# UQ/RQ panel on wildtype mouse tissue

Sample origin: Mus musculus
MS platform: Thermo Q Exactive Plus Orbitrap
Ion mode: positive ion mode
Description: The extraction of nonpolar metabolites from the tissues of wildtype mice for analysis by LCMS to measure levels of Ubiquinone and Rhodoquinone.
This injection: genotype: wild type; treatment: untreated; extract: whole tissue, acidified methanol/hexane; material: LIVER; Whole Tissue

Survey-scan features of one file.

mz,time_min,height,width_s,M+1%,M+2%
863.655,8.36,2.3e4,9,-,-
773.573,8.36,2.2e4,20,-,-
757.576,8.36,2.2e4,5,-,-
857.661,8.36,2.2e4,6,-,-
604.608,8.36,2.2e4,6,-,-
837.604,8.36,1.9e4,3,-,-
797.554,8.36,1.6e4,3,-,-
793.589,8.36,1.6e4,2,-,-
752.521,8.36,1.7e4,1,-,-
641.368,8.37,1.7e4,3,-,-
951.749,8.37,2.1e4,2,-,-
644.503,8.37,2.5e4,88,-,-
621.436,8.38,2.5e4,9,-,-
768.553,8.38,1.8e4,8,-,-
762.584,8.38,1.7e4,2,-,-
879.649,8.38,2.2e4,1,-,-
839.647,8.38,1.7e4,2,-,-
947.707,8.39,1.6e4,2,-,-
669.422,8.39,2.1e4,5,-,-
645.448,8.39,1.9e4,3,-,-
774.580,8.39,1.8e4,19,-,-
841.693,8.40,2.4e4,8,-,-
752.510,8.40,1.8e4,4,-,-
856.593,8.40,1.7e4,3,-,-
688.527,8.40,1.8e4,3,-,-
899.746,8.41,2.3e4,5,-,-
903.639,8.41,2.1e4,2,-,-
604.610,8.41,1.8e4,2,-,-
639.411,8.41,1.7e4,3,-,-
693.474,8.41,1.6e4,17,53,-
781.549,8.41,2.1e4,1,-,-
672.535,8.42,1.8e4,6,-,-
856.571,8.42,2.0e4,2,-,-
756.559,8.42,1.8e4,2,-,-
927.719,8.43,2.3e4,2,-,-
673.493,8.43,1.9e4,5,-,-
857.676,8.43,1.7e4,1,-,-
879.651,8.43,2.6e4,1,-,-
916.686,8.43,2.1e4,6,-,-
953.727,8.43,1.6e4,4,61,-
926.757,8.43,2.2e4,1,-,-
839.650,8.43,1.7e4,2,-,-
677.481,8.43,1.7e4,1,-,-
611.598,8.43,1.7e4,12,-,-
903.669,8.43,1.6e4,2,-,-
841.681,8.44,2.0e4,2,63,-
604.618,8.44,1.6e4,2,-,-
772.598,8.44,1.6e4,6,-,-
768.544,8.44,1.8e4,1,-,-
757.581,8.44,1.8e4,2,-,-
762.578,8.45,1.7e4,10,-,-
764.524,8.45,1.6e4,6,-,-
635.460,8.45,2.0e4,12,-,-
688.523,8.45,1.7e4,1,-,-
648.476,8.45,1.7e4,2,-,-
796.542,8.45,1.6e4,5,-,-
677.478,8.45,1.7e4,1,-,-
887.693,8.46,4.2e4,22,-,-
914.729,8.46,3.9e4,4,-,-
927.701,8.46,3.4e4,5,-,-
951.704,8.46,3.0e4,3,-,-
813.610,8.46,2.8e4,6,-,-
916.693,8.46,2.7e4,11,-,-
906.657,8.46,2.7e4,1,-,-
932.683,8.46,2.7e4,27,-,-
890.665,8.46,2.4e4,9,-,-
839.665,8.46,2.3e4,2,62,-
949.685,8.46,2.3e4,2,-,-
657.510,8.46,2.3e4,19,-,-
775.577,8.46,2.2e4,22,-,-
604.617,8.46,2.2e4,2,-,-
947.714,8.46,1.9e4,2,-,-
855.633,8.46,1.9e4,2,-,-
843.711,8.46,1.9e4,2,-,-
641.357,8.46,1.8e4,1,-,-
965.721,8.46,1.7e4,1,50,-
755.552,8.46,1.7e4,2,-,-
805.569,8.46,1.6e4,1,-,-
879.626,8.46,3.2e4,9,50,-
732.551,8.46,1.7e4,1,-,-
925.759,8.47,3.5e4,3,-,-
673.485,8.47,2.0e4,3,-,-
857.675,8.47,2.0e4,3,-,-
942.713,8.47,1.8e4,2,-,-
837.609,8.47,1.8e4,3,-,-
903.645,8.47,1.7e4,2,-,-
856.573,8.47,1.7e4,2,-,-
914.720,8.48,3.8e4,8,-,-
669.423,8.48,2.3e4,2,-,-
967.715,8.48,2.0e4,1,-,-
793.575,8.48,1.7e4,6,-,-
681.487,8.48,3.2e4,156,-,-
649.456,8.48,1.9e4,2,-,-
677.475,8.48,1.7e4,1,-,-
762.579,8.49,1.8e4,5,-,-
805.553,8.49,1.6e4,2,-,-
924.758,8.49,2.7e4,2,-,-
879.650,8.49,2.5e4,2,-,-
949.701,8.49,1.9e4,1,56,-
839.669,8.49,1.7e4,2,-,-
947.694,8.50,1.8e4,3,71,-
945.725,8.50,1.7e4,2,-,-
781.561,8.51,2.1e4,2,-,-
635.464,8.51,1.9e4,1,-,-
903.645,8.51,1.8e4,1,-,-
805.561,8.51,1.7e4,2,-,-
677.474,8.51,1.6e4,2,-,-
737.549,8.51,2.0e4,4,-,-
856.572,8.51,1.7e4,3,-,-
683.431,8.51,1.8e4,18,-,-
672.534,8.51,1.8e4,3,-,-
614.483,8.51,1.8e4,5,-,-
764.524,8.51,1.7e4,5,-,-
635.457,8.52,2.0e4,14,-,-
645.459,8.52,1.8e4,1,53,-
900.756,8.52,1.9e4,5,-,-
871.733,8.52,3.3e4,53,-,-
841.694,8.52,3.0e4,5,-,-
949.688,8.52,2.2e4,7,-,-
673.493,8.52,2.2e4,3,-,-
669.426,8.52,2.2e4,3,-,-
890.664,8.52,1.9e4,3,-,-
610.595,8.52,3.9e4,14,-,-
940.741,8.52,2.7e4,27,-,-
863.655,8.52,2.6e4,18,-,-
813.607,8.52,2.5e4,3,-,-
671.468,8.52,2.4e4,26,-,-
951.697,8.52,2.4e4,4,-,-
629.480,8.52,2.3e4,9,-,-
924.774,8.52,2.3e4,1,-,-
621.434,8.52,2.3e4,2,-,-
757.575,8.52,2.1e4,10,-,-
713.439,8.52,1.8e4,4,-,-
837.609,8.52,1.7e4,1,-,-
890.675,8.53,2.1e4,2,-,-
801.599,8.53,2.1e4,8,50,-
947.705,8.53,1.9e4,5,-,-
744.567,8.53,1.7e4,9,-,-
645.448,8.53,2.0e4,5,-,-
604.614,8.53,1.8e4,5,-,-
796.543,8.54,1.8e4,2,-,-
857.673,8.54,2.2e4,2,-,-
669.418,8.54,2.0e4,3,39,-
841.700,8.54,2.0e4,1,-,-
903.636,8.54,1.8e4,1,-,-
914.724,8.55,3.4e4,14,-,-
899.753,8.55,3.2e4,3,-,-
906.666,8.55,3.0e4,8,-,-
924.753,8.55,2.6e4,2,-,-
788.612,8.55,2.5e4,21,-,-
841.692,8.55,2.5e4,19,-,-
929.669,8.55,2.3e4,16,-,-
903.666,8.55,2.1e4,2,-,-
799.572,8.55,2.1e4,4,-,-
837.601,8.55,2.0e4,3,-,-
945.726,8.55,1.9e4,3,60,-
932.693,8.55,1.9e4,2,-,-
839.662,8.55,1.9e4,2,-,-
855.644,8.55,1.8e4,11,-,-
942.729,8.55,1.8e4,2,-,-
967.719,8.55,1.7e4,3,-,-
927.709,8.55,2.5e4,1,-,-
949.698,8.55,2.2e4,1,-,-
658.514,8.55,2.1e4,31,-,-
673.480,8.55,1.9e4,1,-,-
953.725,8.55,1.7e4,7,72,-
924.767,8.56,2.6e4,2,-,-
737.539,8.56,1.8e4,2,-,-
773.581,8.56,1.7e4,1,-,-
649.458,8.56,2.0e4,2,-,-
677.483,8.56,1.9e4,17,-,-
887.698,8.56,3.0e4,2,-,-
890.662,8.56,1.8e4,2,-,-
839.652,8.56,1.7e4,1,-,-
683.434,8.56,1.6e4,1,-,-
688.529,8.56,2.0e4,19,-,-
880.657,8.56,1.8e4,6,-,-
796.526,8.57,1.7e4,3,-,-
924.766,8.57,2.6e4,5,-,-
903.642,8.57,2.3e4,1,-,-
773.563,8.57,2.1e4,2,-,-
887.689,8.57,3.1e4,2,-,-
886.701,8.58,3.0e4,3,-,-
856.571,8.58,2.2e4,5,-,-
657.510,8.59,1.9e4,6,-,-
887.693,8.59,3.0e4,4,-,-
648.470,8.59,1.7e4,13,-,-
942.717,8.59,1.7e4,5,-,-
925.718,8.60,2.9e4,1,-,-
899.760,8.60,2.4e4,1,-,-
805.555,8.60,1.7e4,5,-,-
762.579,8.60,1.6e4,2,-,-
857.672,8.61,1.7e4,3,-,-
947.702,8.61,1.8e4,2,-,-
793.571,8.62,1.8e4,11,-,-
925.699,8.62,3.3e4,2,-,-
906.670,8.62,2.6e4,5,-,-
629.480,8.62,2.2e4,5,-,-
799.570,8.62,2.2e4,4,-,-
768.550,8.62,1.9e4,14,-,-
951.696,8.62,2.0e4,5,-,-
752.511,8.62,1.9e4,17,-,-
604.617,8.62,1.9e4,3,-,-
631.482,8.62,1.8e4,5,-,-
683.426,8.62,1.7e4,1,-,-
879.624,8.63,2.8e4,2,-,-
649.449,8.63,2.2e4,13,-,-
768.557,8.63,1.8e4,1,-,-
903.667,8.63,1.8e4,2,-,-
901.697,8.63,1.6e4,2,-,-
669.420,8.63,2.4e4,7,-,-
837.611,8.63,1.9e4,3,-,-
890.665,8.64,1.7e4,6,-,-
839.666,8.64,1.6e4,1,-,-
762.583,8.64,1.7e4,3,-,-
926.733,8.64,1.6e4,1,-,-
772.596,8.64,1.7e4,1,-,-
683.432,8.66,1.6e4,3,-,-
764.524,8.66,1.6e4,5,-,-
949.705,8.67,1.9e4,2,-,-
951.710,8.67,1.6e4,1,-,-
879.625,8.67,2.8e4,1,54,-
672.533,8.67,1.9e4,7,-,-
732.557,8.68,1.9e4,4,-,-
924.762,8.68,3.2e4,6,-,-
940.743,8.68,2.5e4,6,-,-
839.650,8.68,2.1e4,2,-,-
949.684,8.68,2.1e4,1,-,-
880.659,8.68,2.0e4,2,-,-
827.606,8.68,1.9e4,3,-,-
762.583,8.68,1.9e4,3,-,-
825.582,8.68,1.8e4,2,-,-
805.555,8.68,1.8e4,5,-,-
928.717,8.68,1.8e4,6,-,-
756.559,8.69,1.8e4,2,-,-
927.703,8.69,3.1e4,6,-,-
932.682,8.69,2.2e4,9,-,-
926.708,8.69,2.1e4,2,-,-
773.572,8.69,2.1e4,2,-,-
856.570,8.69,2.1e4,3,-,-
890.666,8.69,2.0e4,7,-,-
945.721,8.69,1.9e4,9,-,-
640.591,8.69,1.9e4,61,-,-
799.560,8.69,1.8e4,1,-,-
819.598,8.69,1.7e4,14,-,-
737.544,8.70,1.9e4,4,-,-
804.551,8.70,2.9e4,113,-,-
925.692,8.71,3.1e4,1,-,-
916.692,8.71,2.6e4,11,-,-
906.665,8.71,2.6e4,6,-,-
863.656,8.71,2.5e4,9,-,-
799.574,8.71,2.5e4,1,-,-
645.454,8.71,2.2e4,3,-,-
949.692,8.71,2.2e4,1,61,-
928.715,8.71,1.7e4,9,-,-
641.356,8.71,1.7e4,1,-,-
669.429,8.71,2.0e4,2,-,-
768.551,8.71,2.0e4,11,-,-
797.569,8.71,1.7e4,2,-,-
839.651,8.71,1.7e4,2,-,-
825.578,8.71,1.6e4,3,56,-
745.559,8.71,1.6e4,6,-,-
737.551,8.71,1.7e4,1,-,-
629.480,8.72,2.2e4,5,-,-
949.701,8.72,1.9e4,1,-,-
830.549,8.72,1.6e4,2,-,-
886.699,8.72,3.6e4,29,-,-
941.714,8.72,2.7e4,4,-,-
951.697,8.72,2.0e4,5,-,-
673.487,8.72,2.0e4,11,-,-
953.723,8.72,1.6e4,5,-,-
947.709,8.72,1.6e4,2,-,-
943.718,8.72,3.1e4,85,-,-
671.468,8.72,2.1e4,13,-,-
649.449,8.72,2.1e4,4,-,-
903.644,8.72,1.7e4,2,-,-
841.701,8.72,2.3e4,4,-,-
769.567,8.72,1.7e4,5,-,-
796.524,8.72,1.6e4,1,-,-
762.583,8.73,1.8e4,6,-,-
775.575,8.74,1.6e4,4,-,-
666.640,8.74,1.9e4,47,-,-
872.762,8.74,1.9e4,2,-,-
856.570,8.75,2.3e4,6,-,-
605.420,8.75,1.7e4,11,-,-
614.487,8.75,1.6e4,12,-,-
879.626,8.75,3.1e4,6,-,-
925.710,8.75,2.8e4,1,-,-
899.738,8.75,2.3e4,3,-,-
951.699,8.75,2.2e4,3,-,-
949.693,8.75,1.8e4,2,-,-
683.436,8.75,1.7e4,1,55,-
813.612,8.76,2.5e4,10,-,-
839.668,8.76,1.7e4,2,-,-
737.549,8.76,2.2e4,7,-,-
669.420,8.76,1.9e4,3,44,-
903.669,8.76,1.7e4,2,-,-
621.437,8.77,2.5e4,13,-,-
677.478,8.77,1.6e4,1,-,-
927.693,8.78,2.7e4,3,-,-
837.609,8.78,2.2e4,8,-,-
857.667,8.78,2.1e4,10,-,-
947.697,8.78,1.8e4,3,-,-
769.567,8.78,1.7e4,2,-,-
604.617,8.78,1.7e4,1,-,-
859.686,8.78,1.7e4,1,-,-
619.433,8.78,1.6e4,2,-,-
887.690,8.78,3.4e4,8,-,-
839.666,8.78,2.1e4,1,59,-
855.638,8.79,2.0e4,3,-,-
945.731,8.80,1.6e4,2,-,-
679.487,8.80,1.8e4,2,-,-
762.575,8.80,1.7e4,3,-,-
830.570,8.80,1.7e4,3,-,-
775.584,8.80,1.7e4,2,-,-
738.512,8.80,1.6e4,6,-,-
621.440,8.81,2.4e4,2,-,-
669.418,8.81,2.3e4,3,-,-
677.484,8.81,1.9e4,1,-,-
950.697,8.81,1.7e4,10,-,-
610.596,8.81,3.8e4,10,-,-
941.719,8.81,3.2e4,33,-,-
879.650,8.81,2.6e4,3,-,-
940.738,8.81,2.5e4,6,-,-
752.512,8.81,1.9e4,12,-,-
926.691,8.81,1.9e4,1,-,-
773.572,8.81,1.8e4,7,-,-
645.454,8.81,1.8e4,1,-,-
604.609,8.81,1.7e4,6,-,-
601.520,8.81,1.7e4,3,-,-
906.663,8.81,3.0e4,15,-,-
953.722,8.81,2.0e4,6,-,-
726.457,8.81,2.0e4,16,-,-
744.568,8.81,1.7e4,5,-,-
756.553,8.82,1.9e4,45,-,-
839.650,8.82,1.7e4,2,-,-
929.674,8.82,2.4e4,1,-,-
879.626,8.83,2.6e4,3,-,-
621.433,8.83,2.4e4,3,-,-
801.596,8.83,2.2e4,9,-,-
839.668,8.83,2.1e4,4,-,-
773.580,8.83,2.0e4,2,-,-
657.510,8.83,1.9e4,24,-,-
677.478,8.83,1.7e4,2,-,-
732.554,8.84,2.0e4,23,-,-
638.615,8.84,1.8e4,1,-,-
621.440,8.85,2.6e4,2,-,-
757.574,8.85,2.1e4,27,-,-
899.738,8.85,2.1e4,2,-,-
890.679,8.85,2.0e4,4,-,-
734.566,8.85,1.7e4,64,-,-
797.553,8.85,1.6e4,2,-,-
927.700,8.85,2.5e4,7,68,-
945.721,8.85,2.0e4,2,-,-
925.700,8.85,3.4e4,7,-,-
649.451,8.85,2.3e4,7,-,-
836.604,8.85,2.2e4,53,-,-
916.694,8.85,2.2e4,2,-,-
764.521,8.85,2.0e4,15,-,-
872.753,8.85,1.6e4,2,-,-
793.573,8.85,1.7e4,6,77,-
716.560,8.86,1.7e4,1,-,-
837.601,8.86,2.1e4,4,-,-
887.691,8.87,3.4e4,18,-,-
924.765,8.87,3.2e4,36,-,-
629.479,8.87,2.6e4,13,-,-
841.690,8.87,2.6e4,1,-,-
799.567,8.87,2.5e4,9,-,-
880.659,8.87,2.2e4,3,-,-
768.552,8.87,2.2e4,3,-,-
855.638,8.87,2.2e4,4,-,-
673.488,8.87,2.0e4,11,-,-
861.636,8.87,1.7e4,2,-,-
879.628,8.87,3.0e4,1,-,-
671.468,8.87,2.1e4,12,-,-
926.712,8.87,2.0e4,2,-,-
949.692,8.87,2.1e4,4,-,-
924.755,8.87,2.6e4,1,-,-
635.460,8.88,2.0e4,9,-,-
773.576,8.88,1.8e4,2,-,-
841.694,8.88,2.1e4,5,-,-
737.546,8.89,1.7e4,11,-,-
879.625,8.90,2.9e4,2,-,-
872.744,8.90,1.6e4,3,-,-
914.730,8.90,2.8e4,3,-,-
899.730,8.90,2.1e4,3,-,-
856.594,8.90,1.7e4,2,-,-
901.707,8.90,1.7e4,2,-,-
649.446,8.91,1.8e4,1,-,-
768.544,8.91,1.8e4,2,-,-
941.710,8.91,2.3e4,2,-,-
839.670,8.91,1.9e4,2,-,-
768.554,8.92,1.8e4,7,-,-
648.481,8.92,1.7e4,2,-,-
773.569,8.92,1.7e4,2,-,-
769.561,8.92,1.7e4,1,-,-
855.651,8.92,1.6e4,2,-,-
726.460,8.92,1.6e4,2,-,-
672.534,8.92,2.1e4,15,-,-
638.604,8.93,1.8e4,9,48,-
